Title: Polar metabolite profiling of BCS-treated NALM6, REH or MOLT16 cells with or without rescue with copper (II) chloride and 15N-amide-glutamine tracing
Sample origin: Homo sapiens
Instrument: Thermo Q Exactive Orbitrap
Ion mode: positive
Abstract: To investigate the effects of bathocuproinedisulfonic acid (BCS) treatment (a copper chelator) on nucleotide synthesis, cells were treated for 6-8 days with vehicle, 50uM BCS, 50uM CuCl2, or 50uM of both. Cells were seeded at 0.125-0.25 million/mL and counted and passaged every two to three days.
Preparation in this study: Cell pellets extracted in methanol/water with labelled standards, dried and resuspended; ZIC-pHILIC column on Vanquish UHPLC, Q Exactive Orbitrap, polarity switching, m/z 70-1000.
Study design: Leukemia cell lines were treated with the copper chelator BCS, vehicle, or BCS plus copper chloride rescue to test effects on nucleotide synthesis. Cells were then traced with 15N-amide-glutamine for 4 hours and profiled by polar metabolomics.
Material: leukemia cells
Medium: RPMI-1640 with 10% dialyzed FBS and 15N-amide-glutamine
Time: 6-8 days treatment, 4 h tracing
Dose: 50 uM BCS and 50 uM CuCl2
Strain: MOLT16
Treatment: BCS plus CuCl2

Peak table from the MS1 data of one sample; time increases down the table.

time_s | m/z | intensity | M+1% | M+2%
417 | 230.175 | 6.1e4 | - | -
418 | 300.068 | 3.6e5 | - | -
418 | 288.195 | 6.0e4 | - | -
420 | 449.337 | 6.2e4 | - | -
421 | 397.144 | 5.6e5 | 17 | -
421 | 184.108 | 4.1e5 | - | -
421 | 231.110 | 3.3e5 | - | -
421 | 90.091 | 1.6e5 | - | -
421 | 349.123 | 1.5e5 | - | -
421 | 255.097 | 1.2e5 | - | -
421 | 336.139 | 8.2e4 | - | -
421 | 782.956 | 6.9e4 | - | -
421 | 379.133 | 6.0e4 | - | -
423 | 77.091 | 7.4e5 | - | -
423 | 194.118 | 1.1e5 | - | -
423 | 146.062 | 1.1e5 | - | -
423 | 381.149 | 9.0e4 | - | -
423 | 200.103 | 8.6e4 | - | -
423 | 223.043 | 8.3e4 | - | -
423 | 246.113 | 8.1e4 | - | -
423 | 113.108 | 7.6e4 | - | -
423 | 250.051 | 7.1e4 | - | -
423 | 327.117 | 6.9e4 | - | -
423 | 424.051 | 6.4e4 | - | -
424 | 132.095 | 3.0e5 | - | -
424 | 224.103 | 2.2e5 | - | -
424 | 165.088 | 1.2e5 | - | -
424 | 858.891 | 9.4e4 | - | -
424 | 441.946 | 8.3e4 | - | -
424 | 445.382 | 8.0e4 | - | -
426 | 103.039 | 5.4e5 | - | -
426 | 247.109 | 3.7e5 | - | -
426 | 279.058 | 3.0e5 | - | -
426 | 804.940 | 2.7e5 | 36 | -
426 | 413.140 | 1.8e5 | - | -
426 | 302.242 | 1.5e5 | - | -
426 | 349.140 | 9.0e4 | - | -
426 | 310.123 | 7.6e4 | - | -
426 | 363.248 | 7.0e4 | - | -
426 | 166.055 | 6.3e4 | - | -
426 | 351.082 | 6.0e4 | - | -
427 | 72.081 | 4.9e5 | - | -
427 | 224.039 | 3.4e5 | - | -
427 | 168.077 | 1.6e5 | - | -
427 | 367.133 | 1.5e5 | - | -
427 | 546.007 | 9.5e4 | - | -
427 | 396.160 | 7.3e4 | - | -
427 | 162.009 | 6.8e4 | - | -
429 | 440.942 | 4.7e5 | - | -
429 | 173.202 | 3.3e5 | - | -
429 | 721.503 | 1.9e5 | 56 | -
429 | 393.149 | 1.4e5 | - | -
429 | 820.914 | 9.3e4 | - | -
429 | 342.059 | 6.6e4 | - | -
430 | 436.142 | 4.2e5 | 17 | -
430 | 444.379 | 2.5e5 | - | -
430 | 408.970 | 2.4e5 | - | -
430 | 121.063 | 1.7e5 | - | -
430 | 198.088 | 1.4e5 | - | -
430 | 222.055 | 8.0e4 | - | -
430 | 349.063 | 7.2e4 | - | -
432 | 181.029 | 4.4e5 | - | -
432 | 116.066 | 2.9e5 | - | -
432 | 206.078 | 2.4e5 | - | -
432 | 309.068 | 1.7e5 | - | -
432 | 363.139 | 1.2e5 | - | -
432 | 270.147 | 9.3e4 | - | -
432 | 306.128 | 8.8e4 | - | -
433 | 295.052 | 5.5e5 | - | -
433 | 124.024 | 2.4e5 | - | -
433 | 140.002 | 1.7e5 | - | -
433 | 345.139 | 1.4e5 | - | -
433 | 267.058 | 1.3e5 | - | -
433 | 267.097 | 1.2e5 | - | -
435 | 350.058 | 3.9e5 | - | -
435 | 241.154 | 2.6e5 | - | -
435 | 183.062 | 1.9e5 | - | -
436 | 195.077 | 6.8e5 | - | -
436 | 201.087 | 6.8e5 | - | -
436 | 409.084 | 5.1e5 | - | -
436 | 286.102 | 4.7e5 | - | -
436 | 243.110 | 4.6e5 | - | -
436 | 298.052 | 3.8e5 | - | -
436 | 166.098 | 3.2e5 | - | -
436 | 261.144 | 3.1e5 | - | -
436 | 119.090 | 2.5e5 | - | -
436 | 388.986 | 2.3e5 | - | -
436 | 289.114 | 2.3e5 | - | -
436 | 521.098 | 1.9e5 | - | -
436 | 327.080 | 1.9e5 | - | -
436 | 447.135 | 1.8e5 | - | -
436 | 340.112 | 1.8e5 | - | -
436 | 468.124 | 1.7e5 | - | -
436 | 122.089 | 1.5e5 | - | -
436 | 468.070 | 1.4e5 | - | -
436 | 356.108 | 1.4e5 | - | -
436 | 164.092 | 1.3e5 | - | -
436 | 255.060 | 1.3e5 | - | -
436 | 388.133 | 1.3e5 | - | -
436 | 457.064 | 1.3e5 | - | -
436 | 111.092 | 1.3e5 | - | -
436 | 158.093 | 1.2e5 | - | -
436 | 806.937 | 1.2e5 | - | -
436 | 216.098 | 1.1e5 | - | -
436 | 189.197 | 9.6e4 | - | -
437 | 452.075 | 8.4e5 | 22 | -
437 | 214.033 | 7.3e5 | - | -
437 | 525.147 | 7.1e5 | 24 | -
437 | 213.087 | 6.9e5 | - | -
437 | 417.113 | 6.1e5 | - | -
437 | 347.107 | 5.9e5 | - | -
437 | 325.063 | 5.8e5 | - | -
437 | 121.081 | 5.7e5 | - | -
437 | 121.040 | 4.6e5 | - | -
437 | 199.072 | 4.6e5 | - | -
437 | 311.107 | 4.5e5 | - | -
437 | 328.076 | 4.4e5 | - | -
437 | 361.123 | 4.3e5 | - | -
437 | 385.086 | 4.1e5 | - | -
437 | 329.097 | 3.6e5 | - | -
437 | 183.077 | 3.5e5 | - | -
437 | 653.102 | 3.5e5 | - | -
437 | 308.096 | 3.1e5 | - | -
437 | 306.117 | 3.0e5 | - | -
437 | 125.035 | 2.8e5 | - | -
437 | 455.090 | 2.7e5 | - | -
437 | 190.084 | 2.6e5 | - | -
437 | 373.086 | 2.6e5 | - | -
437 | 357.091 | 2.5e5 | - | -
437 | 258.072 | 2.4e5 | - | -
437 | 310.066 | 2.3e5 | - | -
437 | 296.086 | 2.2e5 | - | -
437 | 559.997 | 2.2e5 | - | -
437 | 334.076 | 2.2e5 | - | -
437 | 772.062 | 2.0e5 | - | -
437 | 476.037 | 2.0e5 | - | -
437 | 228.098 | 1.9e5 | - | -
437 | 160.133 | 1.9e5 | - | -
437 | 88.112 | 1.8e5 | - | -
437 | 369.091 | 1.8e5 | - | -
437 | 95.060 | 1.5e5 | - | -
437 | 380.107 | 1.4e5 | - | -
437 | 177.066 | 1.4e5 | - | -
437 | 540.093 | 1.3e5 | - | -
437 | 416.129 | 1.2e5 | - | -
437 | 370.123 | 1.1e5 | - | -
437 | 179.082 | 1.1e5 | - | -
437 | 311.086 | 1.1e5 | - | -
439 | 454.054 | 7.1e5 | - | -
439 | 371.053 | 7.0e5 | - | -
439 | 109.040 | 6.8e5 | - | -
439 | 413.081 | 5.9e5 | 25 | -
439 | 244.080 | 5.3e5 | - | -
439 | 201.051 | 5.2e5 | - | -
439 | 259.092 | 4.8e5 | - | -
439 | 190.108 | 4.3e5 | - | -
439 | 307.112 | 3.9e5 | - | -
439 | 367.004 | 3.7e5 | - | -
439 | 434.128 | 3.4e5 | - | -
439 | 186.040 | 3.3e5 | - | -
439 | 143.045 | 3.2e5 | - | -
439 | 313.065 | 3.1e5 | - | -
439 | 341.096 | 3.0e5 | - | -
439 | 353.118 | 2.7e5 | - | -
439 | 244.092 | 2.7e5 | - | -
439 | 386.118 | 2.7e5 | - | -
439 | 233.065 | 2.2e5 | - | -
439 | 375.101 | 2.1e5 | - | -
439 | 328.112 | 2.0e5 | - | -
439 | 317.085 | 1.9e5 | - | -
439 | 158.027 | 1.9e5 | - | -
439 | 272.087 | 1.9e5 | - | -
439 | 226.071 | 1.8e5 | - | -
439 | 313.102 | 1.7e5 | - | -
439 | 423.049 | 1.7e5 | - | -
439 | 181.061 | 1.7e5 | - | -
439 | 268.092 | 1.6e5 | - | -
439 | 325.102 | 1.6e5 | - | -
439 | 301.102 | 1.6e5 | - | -
439 | 316.112 | 1.5e5 | - | -
439 | 218.085 | 1.5e5 | - | -
439 | 187.108 | 1.5e5 | - | -
439 | 482.086 | 1.5e5 | - | -
439 | 277.054 | 1.3e5 | - | -
439 | 590.100 | 1.3e5 | - | -
439 | 168.069 | 1.3e5 | - | -
439 | 241.045 | 1.1e5 | - | -
439 | 329.060 | 1.1e5 | - | -
439 | 158.165 | 1.1e5 | - | -
439 | 158.058 | 9.3e4 | - | -
440 | 415.097 | 8.5e5 | 19 | -
440 | 399.102 | 6.7e5 | - | -
440 | 278.099 | 6.3e5 | - | -
440 | 425.139 | 4.3e5 | - | -
440 | 328.063 | 3.1e5 | - | -
440 | 421.144 | 2.4e5 | - | -
440 | 176.038 | 2.3e5 | - | -
440 | 391.134 | 1.9e5 | - | -
440 | 151.050 | 1.7e5 | - | -
440 | 330.081 | 1.5e5 | - | -
440 | 354.102 | 1.4e5 | - | -
440 | 231.061 | 1.4e5 | - | -
440 | 554.105 | 1.3e5 | - | -
440 | 371.107 | 1.3e5 | - | -
440 | 395.128 | 1.1e5 | - | -
440 | 261.071 | 1.1e5 | - | -
442 | 272.076 | 7.4e5 | - | -
442 | 184.061 | 7.3e5 | - | -
442 | 116.067 | 6.0e5 | - | -
442 | 318.081 | 5.7e5 | - | -
442 | 377.118 | 3.6e5 | - | -
442 | 137.035 | 3.5e5 | - | -
442 | 154.050 | 2.6e5 | - | -
442 | 333.128 | 2.5e5 | - | -
442 | 427.097 | 2.3e5 | - | -
442 | 165.066 | 2.2e5 | - | -
442 | 431.092 | 2.0e5 | - | -
442 | 303.117 | 2.0e5 | - | -
442 | 345.091 | 1.9e5 | - | -
442 | 227.103 | 1.7e5 | - | -
442 | 408.112 | 1.6e5 | - | -
442 | 326.107 | 1.5e5 | - | -
442 | 121.088 | 1.5e5 | - | -
442 | 359.253 | 1.4e5 | - | -
442 | 515.060 | 1.4e5 | - | -
442 | 217.118 | 1.4e5 | - | -
442 | 290.240 | 1.4e5 | - | -
442 | 332.180 | 1.3e5 | - | -
442 | 116.078 | 1.3e5 | - | -
443 | 155.045 | 8.2e5 | - | -
443 | 274.079 | 6.3e5 | - | -
443 | 538.006 | 4.7e5 | 27 | -
443 | 320.077 | 4.0e5 | - | -
443 | 391.097 | 3.0e5 | - | -
443 | 383.053 | 2.6e5 | - | -
443 | 302.097 | 2.3e5 | - | -
443 | 372.139 | 2.2e5 | - | -
443 | 345.128 | 1.5e5 | - | -
443 | 778.511 | 1.4e5 | - | -
443 | 393.289 | 1.2e5 | - | -
445 | 175.072 | 4.0e5 | - | -
445 | 211.071 | 2.4e5 | - | -
445 | 347.096 | 1.2e5 | - | -
446 | 319.064 | 6.8e5 | - | -
446 | 438.123 | 3.6e5 | - | -
446 | 663.452 | 1.3e5 | - | -
446 | 128.144 | 1.2e5 | - | -
446 | 281.139 | 1.2e5 | - | -
448 | 85.028 | 2.4e5 | - | -
448 | 194.103 | 2.2e5 | - | -
448 | 189.124 | 2.1e5 | - | -
448 | 304.102 | 1.6e5 | - | -
448 | 87.044 | 1.5e5 | - | -
448 | 229.199 | 1.2e5 | - | -
448 | 400.105 | 1.1e5 | - | -
448 | 174.998 | 1.0e5 | - | -
449 | 344.057 | 4.2e5 | - | -
449 | 228.050 | 3.8e5 | - | -
449 | 113.035 | 3.5e5 | - | -
449 | 379.106 | 2.1e5 | - | -
449 | 341.046 | 1.9e5 | - | -
449 | 256.263 | 1.6e5 | - | -
451 | 161.092 | 6.5e5 | - | -
451 | 174.076 | 6.5e5 | - | -
451 | 289.072 | 6.2e5 | - | -
451 | 169.061 | 4.7e5 | - | -
451 | 381.044 | 4.6e5 | - | -
451 | 156.066 | 4.3e5 | - | -
451 | 209.045 | 4.0e5 | - | -
451 | 215.103 | 3.8e5 | - | -
451 | 786.159 | 2.1e5 | - | -
451 | 113.071 | 2.0e5 | - | -
451 | 221.066 | 1.9e5 | - | -
451 | 232.129 | 1.8e5 | - | -
451 | 386.168 | 1.7e5 | - | -
451 | 451.119 | 1.7e5 | - | -
451 | 128.071 | 1.6e5 | - | -
451 | 151.097 | 1.0e5 | - | -
451 | 125.023 | 9.2e4 | - | -
452 | 197.045 | 8.4e5 | 10 | -
452 | 147.044 | 7.4e5 | - | -
452 | 228.062 | 4.6e5 | - | -
452 | 183.029 | 3.6e5 | - | -
452 | 118.065 | 2.6e5 | - | -
452 | 143.034 | 2.5e5 | - | -
452 | 279.070 | 2.3e5 | - | -
452 | 380.154 | 1.9e5 | - | -
452 | 129.065 | 9.8e4 | - | -
454 | 119.049 | 7.8e5 | - | -
454 | 212.103 | 7.7e5 | - | -
454 | 390.119 | 7.7e5 | - | -
454 | 191.106 | 7.5e5 | - | -
454 | 428.092 | 6.2e5 | 22 | -
454 | 155.034 | 4.3e5 | - | -
454 | 173.045 | 3.9e5 | - | -
454 | 367.048 | 3.7e5 | - | -
454 | 144.096 | 3.4e5 | - | -
454 | 149.045 | 3.3e5 | - | -
454 | 113.023 | 2.6e5 | - | -
454 | 555.110 | 2.4e5 | - | -
454 | 499.067 | 2.1e5 | - | -
454 | 71.013 | 1.5e5 | - | -
454 | 326.084 | 1.4e5 | - | -
454 | 203.056 | 1.3e5 | - | -
454 | 178.159 | 1.2e5 | - | -
454 | 137.060 | 1.2e5 | - | -
454 | 73.028 | 1.2e5 | - | -
454 | 746.603 | 1.2e5 | - | -
454 | 97.028 | 8.4e4 | - | -
455 | 156.075 | 9.1e5 | - | -
455 | 301.031 | 4.0e5 | - | -
455 | 206.103 | 3.7e5 | - | -
455 | 141.018 | 3.4e5 | - | -
455 | 366.138 | 2.5e5 | - | -
455 | 453.173 | 2.2e5 | - | -
455 | 421.036 | 2.1e5 | - | -
455 | 547.129 | 1.9e5 | - | -
455 | 129.092 | 1.7e5 | - | -
455 | 221.085 | 1.7e5 | - | -
455 | 260.087 | 1.5e5 | - | -
455 | 179.034 | 1.4e5 | - | -
455 | 202.181 | 1.0e5 | - | -
455 | 435.123 | 9.7e4 | - | -
456 | 263.064 | 3.5e5 | - | -
456 | 185.045 | 1.8e5 | - | -
456 | 91.054 | 1.5e5 | - | -
456 | 139.123 | 1.1e5 | - | -
456 | 184.072 | 7.7e4 | - | -
458 | 389.119 | 2.7e5 | - | -
458 | 136.112 | 2.0e5 | - | -
458 | 138.055 | 2.0e5 | - | -
458 | 389.030 | 1.8e5 | - | -
458 | 399.069 | 1.5e5 | - | -
458 | 377.087 | 1.4e5 | - | -
458 | 465.134 | 1.3e5 | - | -
458 | 318.117 | 1.2e5 | - | -
458 | 412.144 | 1.1e5 | - | -
459 | 261.060 | 3.1e5 | - | -
459 | 130.123 | 1.3e5 | - | -
459 | 320.107 | 1.1e5 | - | -
459 | 255.097 | 9.1e4 | - | -
459 | 300.069 | 8.5e4 | - | -
461 | 153.066 | 6.9e5 | - | -
461 | 150.076 | 4.6e5 | - | -
461 | 399.145 | 2.2e5 | - | -
461 | 175.090 | 1.1e5 | - | -
461 | 199.145 | 9.5e4 | - | -
461 | 434.110 | 8.7e4 | - | -
462 | 391.122 | 1.3e5 | - | -
464 | 302.086 | 3.0e5 | - | -
464 | 240.050 | 1.5e5 | - | -
464 | 177.087 | 1.3e5 | - | -
464 | 310.110 | 1.3e5 | - | -
464 | 338.341 | 1.0e5 | - | -
464 | 198.077 | 9.8e4 | - | -
464 | 313.142 | 9.7e4 | - | -
464 | 256.263 | 9.3e4 | - | -
464 | 166.050 | 8.8e4 | - | -
465 | 286.054 | 3.7e5 | - | -
465 | 160.133 | 3.5e5 | - | -
465 | 365.090 | 1.4e5 | - | -
465 | 366.052 | 1.3e5 | - | -
465 | 306.100 | 1.1e5 | - | -
467 | 126.055 | 3.1e5 | - | -
467 | 150.027 | 1.3e5 | - | -
467 | 308.037 | 8.3e4 | - | -
468 | 224.059 | 2.8e5 | - | -
468 | 390.102 | 2.1e5 | - | -
468 | 580.068 | 1.3e5 | - | -
468 | 367.133 | 1.3e5 | - | -
468 | 246.108 | 1.2e5 | - | -
468 | 340.112 | 8.9e4 | - | -
470 | 426.124 | 3.2e5 | - | -
470 | 551.110 | 1.5e5 | - | -
470 | 440.150 | 9.9e4 | - | -
470 | 352.123 | 9.2e4 | - | -
470 | 138.092 | 8.9e4 | - | -
470 | 128.107 | 7.9e4 | - | -
471 | 318.079 | 6.3e5 | - | -
471 | 290.086 | 3.7e5 | - | -
471 | 319.112 | 3.4e5 | - | -
471 | 242.066 | 2.9e5 | - | -
471 | 400.096 | 2.8e5 | - | -
471 | 299.086 | 2.0e5 | - | -
471 | 270.102 | 1.6e5 | - | -
471 | 300.069 | 1.3e5 | - | -
471 | 339.079 | 9.1e4 | - | -
471 | 288.090 | 8.1e4 | - | -
473 | 317.096 | 4.5e5 | - | -
473 | 415.155 | 2.4e5 | - | -
473 | 257.026 | 1.8e5 | - | -
473 | 231.061 | 1.8e5 | - | -
473 | 305.068 | 1.6e5 | - | -
473 | 172.024 | 9.2e4 | - | -
473 | 786.595 | 8.4e4 | - | -
474 | 89.035 | 3.8e5 | - | -
474 | 329.047 | 2.6e5 | - | -
474 | 296.071 | 2.3e5 | - | -
474 | 409.116 | 1.9e5 | - | -
474 | 379.097 | 1.7e5 | - | -
